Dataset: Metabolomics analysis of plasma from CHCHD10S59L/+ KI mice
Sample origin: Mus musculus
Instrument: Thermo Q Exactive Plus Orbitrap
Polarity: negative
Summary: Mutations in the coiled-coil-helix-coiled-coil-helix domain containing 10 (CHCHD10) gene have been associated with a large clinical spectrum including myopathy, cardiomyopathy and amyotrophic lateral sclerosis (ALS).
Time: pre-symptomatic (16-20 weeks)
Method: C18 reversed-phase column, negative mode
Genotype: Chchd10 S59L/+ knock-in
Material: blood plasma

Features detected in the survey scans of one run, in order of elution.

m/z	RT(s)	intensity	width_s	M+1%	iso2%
269.140	585	2.1e5	7	-	-
244.155	586	1.8e5	4	-	-
299.162	586	2.8e5	8	19	-
100.932	586	2.3e5	1	-	-
107.049	586	1.8e5	5	-	-
254.995	586	2.8e5	5	-	-
353.209	587	5.3e5	3	20	-
254.101	587	2.5e5	4	-	-
271.130	587	2.3e5	10	-	-
272.898	587	4.2e5	5	-	-
111.019	587	2.4e5	136	-	-
165.978	588	2.6e5	18	-	-
255.124	588	9.4e5	12	15	-
270.901	588	3.6e5	5	-	-
189.113	588	2.5e5	4	-	-
226.145	588	2.3e5	4	-	-
271.117	589	6.2e5	4	-	-
154.022	589	3.5e5	11	-	-
307.078	589	3.4e5	4	17	-
162.055	589	3.1e5	3	-	-
348.052	589	1.8e5	3	-	-
259.119	589	6.8e5	4	13	-
213.074	589	2.4e5	9	-	-
253.145	589	1.9e5	3	-	-
301.061	589	2.6e5	4	-	-
109.028	589	2.3e5	14	-	-
339.104	589	2.1e5	4	-	-
203.128	589	6.1e5	5	10	-
295.167	589	5.0e5	3	17	-
225.113	589	2.3e5	7	-	-
373.190	590	9.0e5	3	22	30
400.209	590	3.3e5	3	-	-
193.087	590	2.7e5	3	15	-
451.207	590	2.6e5	4	33	-
525.228	590	2.5e5	2	32	-
280.117	590	1.8e5	3	-	-
222.080	591	1.1e6	5	-	-
333.094	591	1.7e5	3	-	-
265.106	591	7.5e5	4	15	-
460.213	591	5.4e5	3	-	-
152.034	591	3.0e5	4	-	-
336.143	591	2.2e5	3	-	-
252.070	592	8.3e5	3	12	-
194.045	592	2.4e5	3	-	-
331.180	592	2.1e5	3	23	28
167.107	592	2.0e5	3	-	-
433.115	592	1.9e5	3	-	-
211.097	592	8.2e5	4	11	-
118.926	592	3.7e5	1	-	-
123.026	592	2.5e5	3	-	-
173.118	593	7.4e5	4	9	-
359.125	593	7.3e5	3	19	-
426.204	593	4.6e5	3	29	-
372.193	593	2.4e5	3	-	-
253.051	593	3.9e5	3	17	-
248.986	593	2.2e5	3	-	-
118.926	594	3.7e5	3	-	-
178.050	594	4.6e5	3	-	-
473.197	594	3.0e5	4	31	-
377.222	594	2.7e5	3	-	-
460.319	595	2.1e5	3	25	-
134.060	595	5.5e5	3	12	-
227.129	595	4.2e5	4	13	-
196.134	595	2.9e5	4	-	-
376.099	595	3.5e5	5	20	-
200.129	595	1.9e5	5	-	-
297.135	596	3.8e5	4	20	-
386.239	596	4.3e5	7	-	-
118.926	596	3.4e5	1	-	-
296.148	597	2.3e5	3	-	-
387.178	597	1.8e5	4	-	-
375.206	597	1.7e5	7	-	-
417.261	597	3.5e5	17	-	-
245.103	597	4.6e5	4	14	-
399.251	597	2.4e5	4	25	-
299.198	598	6.2e5	4	18	-
155.071	598	1.9e5	4	-	-
168.139	598	1.8e5	7	-	-
253.070	598	4.8e5	3	11	-
255.114	598	3.5e5	3	23	-
215.092	598	2.6e5	7	-	-
471.181	598	2.4e5	7	-	-
245.140	598	1.8e5	6	-	-
443.289	598	1.7e5	12	-	-
185.081	598	1.0e6	3	10	-
341.209	598	5.9e5	3	17	-
257.140	598	4.0e5	7	19	-
153.055	598	2.8e5	3	-	-
118.926	598	3.5e5	2	-	-
280.117	598	2.3e5	3	-	-
167.107	598	1.8e5	4	-	-
340.138	599	3.4e5	7	-	-
375.167	599	7.4e5	4	23	-
357.240	599	4.2e5	4	-	-
273.154	599	3.3e5	9	-	-
271.119	599	2.3e5	5	-	-
343.224	599	1.9e5	3	-	-
395.256	601	8.3e5	4	30	-
333.183	601	4.5e5	3	19	-
118.926	601	3.1e5	2	-	-
360.240	602	3.9e5	4	-	-
225.113	602	8.2e5	5	-	-
231.124	602	3.8e5	7	14	-
118.926	603	3.1e5	2	-	-
314.071	603	2.0e5	3	-	-
350.120	604	5.4e5	4	21	-
236.127	604	3.2e5	3	-	-
134.060	604	4.8e5	4	10	-
199.097	604	3.2e5	5	-	-
418.108	604	1.9e5	3	-	-
178.050	604	6.4e5	3	-	-
475.183	604	2.5e5	4	24	-
272.104	604	2.1e5	3	-	-
197.118	604	1.8e5	4	-	-
193.035	604	6.6e5	4	-	-
344.103	604	2.1e5	3	-	-
335.024	605	3.1e5	7	-	-
275.151	605	5.2e5	5	-	-
169.086	605	2.3e5	4	-	-
227.090	606	9.7e5	3	9	-
114.933	606	6.6e5	65	-	-
245.103	606	5.1e5	4	16	-
118.926	606	3.4e5	1	-	-
90.932	607	2.2e5	37	-	-
345.196	607	7.4e5	3	20	32
309.219	607	1.8e5	3	22	-
441.171	607	7.8e5	3	22	-
285.135	607	6.6e5	4	18	-
372.214	607	1.7e5	3	-	-
257.140	608	5.4e5	4	17	-
229.108	608	2.0e5	3	-	-
259.119	608	3.7e5	5	20	-
462.229	608	2.1e5	9	30	-
405.204	608	1.7e5	3	-	-
270.172	609	3.9e5	4	15	-
251.129	609	1.9e5	4	-	-
623.419	609	2.6e5	3	47	-
282.172	609	2.6e5	3	-	-
428.227	611	2.7e5	3	21	-
185.081	611	2.1e5	7	-	-
155.107	611	2.2e5	4	-	-
221.058	612	2.6e5	4	-	-
311.151	612	1.9e5	5	-	-
241.108	612	5.5e5	4	17	-
397.235	612	1.7e5	7	-	-
118.926	612	3.4e5	2	-	-
446.907	612	2.1e5	26	-	-
291.122	613	5.5e5	4	17	-
325.214	613	4.6e5	3	26	-
316.213	613	2.1e5	4	21	-
192.928	613	2.6e5	37	-	-
589.435	613	2.2e5	3	35	-
245.140	614	6.6e5	4	11	-
126.904	614	2.0e5	43	-	-
171.102	614	1.2e6	4	10	-
146.938	614	3.0e5	29	-	-
239.090	614	2.8e5	4	-	-
132.922	614	5.7e5	40	-	-
259.155	614	2.4e5	3	-	-
211.097	614	2.4e5	6	-	-
444.218	615	6.9e5	4	25	-
310.932	615	6.6e5	36	-	-
118.926	615	3.4e5	1	-	-
414.097	615	2.0e5	3	-	-
146.938	615	2.9e5	20	-	-
288.161	615	1.8e5	3	-	-
285.135	616	6.1e5	4	20	-
329.161	616	1.9e5	8	-	-
313.178	616	3.3e5	9	-	-
100.932	616	2.3e5	9	-	-
117.918	616	6.2e5	38	-	-
118.926	616	3.7e5	2	-	-
295.117	617	3.8e5	4	15	-
309.219	617	9.3e5	4	-	-
421.041	617	1.7e5	4	-	-
372.214	617	3.6e5	4	21	-
450.248	617	2.9e5	3	-	-
536.371	617	1.7e5	2	36	-
362.120	618	1.0e6	3	15	-
183.102	618	6.9e5	4	11	-
285.066	618	6.7e5	3	13	-
313.120	618	5.9e5	4	20	-
139.112	618	5.8e5	3	9	-
359.071	618	5.5e5	4	-	-
326.071	618	4.2e5	3	-	-
356.103	618	4.1e5	3	19	-
248.127	618	4.0e5	3	-	-
353.054	618	4.0e5	4	-	-
423.212	618	4.0e5	3	26	-
284.104	618	4.0e5	4	-	-
472.230	618	3.0e5	2	34	-
424.091	618	2.4e5	4	-	-
323.021	618	2.3e5	3	-	-
475.280	618	2.3e5	2	-	-
310.098	618	2.2e5	3	-	-
286.101	618	1.7e5	3	-	-
430.108	618	3.5e5	3	16	-
310.222	618	1.9e5	3	-	-
427.058	618	1.9e5	4	-	-
117.918	618	6.1e5	5	-	-
118.926	618	3.5e5	2	-	-
425.217	618	2.2e5	3	-	-
413.266	619	3.7e5	3	22	-
258.171	619	1.9e5	5	-	-
371.256	620	1.1e6	3	20	-
439.244	620	1.9e5	2	-	-
113.988	620	3.7e5	41	-	-
299.112	620	1.8e5	6	-	-
419.186	620	1.7e5	5	-	-
253.145	621	3.3e5	4	-	-
222.942	621	3.5e5	5	-	-
460.319	621	1.8e5	3	-	-
220.945	622	5.4e5	6	-	-
257.140	622	4.8e5	4	17	-
425.266	622	3.3e5	4	-	-
291.122	622	7.2e5	4	-	-
101.023	622	3.2e5	74	-	-
325.156	622	3.1e5	3	-	-
153.029	622	7.0e5	2	-	-
146.960	622	6.7e5	55	-	-
198.931	622	4.4e5	3	-	-
613.157	622	2.6e5	4	-	-
193.952	622	1.8e5	5	-	-
506.022	622	1.7e5	3	-	-
182.118	623	1.0e6	3	-	-
610.217	623	7.9e5	3	-	-
627.172	623	6.0e5	3	37	-
283.083	623	5.3e5	4	-	-
371.055	623	5.2e5	4	-	-
733.310	623	3.5e5	3	-	-
421.056	623	3.3e5	4	-	-
271.155	623	3.3e5	6	-	-
166.087	623	2.9e5	3	-	-
129.975	623	1.8e5	2	-	-
218.982	623	1.7e5	6	-	-
671.185	623	1.0e6	3	26	-
557.201	623	9.4e5	3	-	-
309.086	623	8.1e5	3	24	-
207.012	623	7.4e5	10	-	-
351.071	623	7.0e5	5	-	-
533.195	623	5.9e5	3	20	-
677.201	623	5.8e5	3	38	-
139.013	623	4.4e5	3	-	-
565.062	623	4.3e5	3	-	-
737.327	623	2.9e5	3	-	-
310.103	623	2.8e5	3	-	-
145.086	623	2.7e5	3	-	-
389.182	623	2.7e5	8	-	-
85.003	623	2.6e5	2	-	-
354.053	623	2.4e5	4	-	-
246.887	623	2.4e5	12	-	-
451.069	623	2.4e5	4	-	-
215.009	623	2.3e5	4	-	-
745.189	623	2.3e5	2	-	-
621.169	623	2.2e5	1	-	-
419.059	623	7.2e5	3	-	-
447.046	623	5.7e5	3	29	-
553.182	623	5.5e5	3	25	33
367.224	623	5.3e5	3	-	-
439.043	623	4.0e5	3	-	-
559.045	623	4.0e5	3	-	-
370.224	623	3.8e5	3	-	-
157.086	623	3.0e5	3	-	-
393.038	623	3.0e5	3	-	-
440.277	623	3.0e5	3	-	-
383.081	623	2.2e5	2	-	-
238.931	623	2.2e5	5	-	-
471.209	623	2.1e5	3	-	-
166.924	623	2.1e5	71	-	-
71.012	623	1.9e5	4	-	-
232.127	623	1.9e5	9	-	-
619.170	623	1.9e5	2	-	-
412.058	623	1.8e5	4	-	-
355.083	623	1.1e6	3	-	-
357.240	623	8.8e5	3	24	-
789.341	623	3.8e5	2	-	-
337.139	623	2.9e5	2	-	-
357.193	623	1.9e5	3	-	-
734.312	623	1.9e5	3	-	-
211.918	623	1.8e5	5	-	-
603.197	624	9.7e5	3	29	-
145.050	624	9.1e5	65	-	-
365.043	624	3.1e5	2	-	-
343.213	624	2.7e5	4	-	-
379.059	624	2.6e5	3	-	-
489.213	624	2.5e5	3	-	-
243.124	624	2.3e5	4	-	-
611.219	624	2.3e5	3	-	-
739.172	624	1.9e5	4	-	-
407.093	624	1.9e5	4	-	-
551.181	624	1.7e5	3	-	-
532.201	624	3.9e5	3	-	-
445.061	624	2.8e5	3	-	-
585.253	624	2.3e5	3	-	-
143.034	624	2.1e5	13	-	-
285.081	624	1.9e5	3	-	-
281.140	624	1.8e5	7	-	-
373.056	624	5.6e5	5	-	-
433.293	624	5.4e5	2	-	-
363.105	624	4.1e5	3	-	-
325.050	624	4.1e5	5	-	-
433.030	624	4.0e5	5	-	-
496.100	624	3.1e5	3	-	-
353.068	624	3.0e5	4	-	-
405.207	624	2.5e5	3	-	-
507.030	624	2.0e5	3	-	-
215.092	624	1.8e5	2	-	-
242.140	624	4.1e5	8	-	-
377.074	624	3.3e5	6	-	-
225.038	624	2.4e5	3	-	-
61.987	625	4.0e5	91	-	-
401.266	625	3.9e5	2	-	-
383.208	625	2.5e5	6	-	-
405.126	625	2.0e5	2	-	-
239.129	625	1.9e5	2	-	-
273.135	625	8.6e5	4	15	-
259.055	625	5.7e5	2	-	-
118.926	625	3.8e5	6	-	-
324.144	625	2.7e5	6	-	-
153.018	625	3.7e5	2	-	-
441.043	625	1.9e5	6	-	-
375.051	625	1.7e5	6	-	-
256.156	626	8.8e5	45	20	-
363.019	626	8.8e5	4	17	-
385.224	626	2.9e5	10	-	-
141.091	626	3.4e5	3	-	-
242.176	626	4.5e5	4	15	-
153.018	626	3.5e5	3	-	-
414.097	627	5.0e5	4	25	31
245.140	627	9.6e5	4	15	-
259.119	627	4.7e5	3	16	-
313.128	627	1.8e5	3	-	-
200.129	628	1.2e6	3	12	-
255.122	628	6.1e5	4	12	-
323.109	628	2.1e5	4	-	-
357.193	628	1.9e5	3	-	-
118.926	628	3.6e5	3	-	-
100.925	628	2.4e5	45	-	-
173.118	628	2.1e5	4	-	-
299.150	629	4.4e5	4	17	-
385.235	629	3.9e5	4	-	-
365.198	629	3.3e5	5	18	-
239.048	629	3.1e5	3	-	-
609.317	629	2.2e5	3	33	-
211.097	629	2.2e5	4	-	-
389.222	629	2.0e5	4	25	-
485.197	629	2.1e5	5	33	-
313.120	630	2.9e5	3	19	-
118.926	630	3.1e5	1	-	-
407.217	630	1.1e6	3	22	-
253.099	630	2.7e5	3	26	-
475.205	630	2.6e5	3	-	-
239.129	631	1.7e5	5	-	-
197.118	631	4.9e5	4	15	-
239.078	631	2.0e5	16	-	-
289.166	632	2.8e5	4	-	-
335.172	632	2.4e5	3	-	-
329.159	632	1.8e5	3	-	-
261.171	632	7.1e5	3	-	-
301.039	632	2.0e5	4	-	-
118.926	632	3.4e5	3	-	-
211.134	632	1.8e5	3	-	-
411.251	633	3.0e5	8	-	-
372.240	633	2.5e5	9	23	-
360.240	633	2.3e5	4	20	-
325.166	633	2.1e5	4	-	-
266.989	633	2.4e5	3	-	-
179.107	634	2.9e5	3	-	-
364.136	634	2.5e5	4	21	-
257.140	634	5.2e5	6	13	-
272.151	634	2.2e5	3	-	-
213.113	634	5.7e5	4	12	-
214.108	634	2.5e5	8	-	-
301.123	634	1.9e5	4	-	-
117.918	635	7.0e5	14	-	-
100.932	635	2.1e5	2	-	-
217.017	635	1.9e5	6	-	-
113.925	635	1.2e6	50	-	-
271.156	635	3.2e5	5	20	-
217.048	635	2.2e5	3	-	-
248.986	635	1.8e5	3	-	-
473.303	635	2.0e5	2	-	-
413.266	636	5.7e5	3	23	-
453.191	636	2.6e5	5	-	-
548.371	636	2.0e5	6	-	-
589.390	636	9.0e5	3	35	-
378.919	636	7.9e5	30	-	-
114.933	636	7.4e5	139	-	-
682.320	636	5.6e5	7	26	-
384.936	636	5.5e5	24	-	-
305.138	636	4.4e5	3	-	-
273.135	636	4.0e5	3	25	-
503.214	636	3.6e5	3	-	-
100.925	636	3.5e5	17	-	-
452.923	636	3.2e5	12	-	-
366.241	636	2.2e5	4	-	-
327.193	636	1.7e5	8	-	-
441.171	636	5.6e5	4	-	-
134.894	636	5.4e5	8	-	-
100.932	636	3.0e5	4	-	-
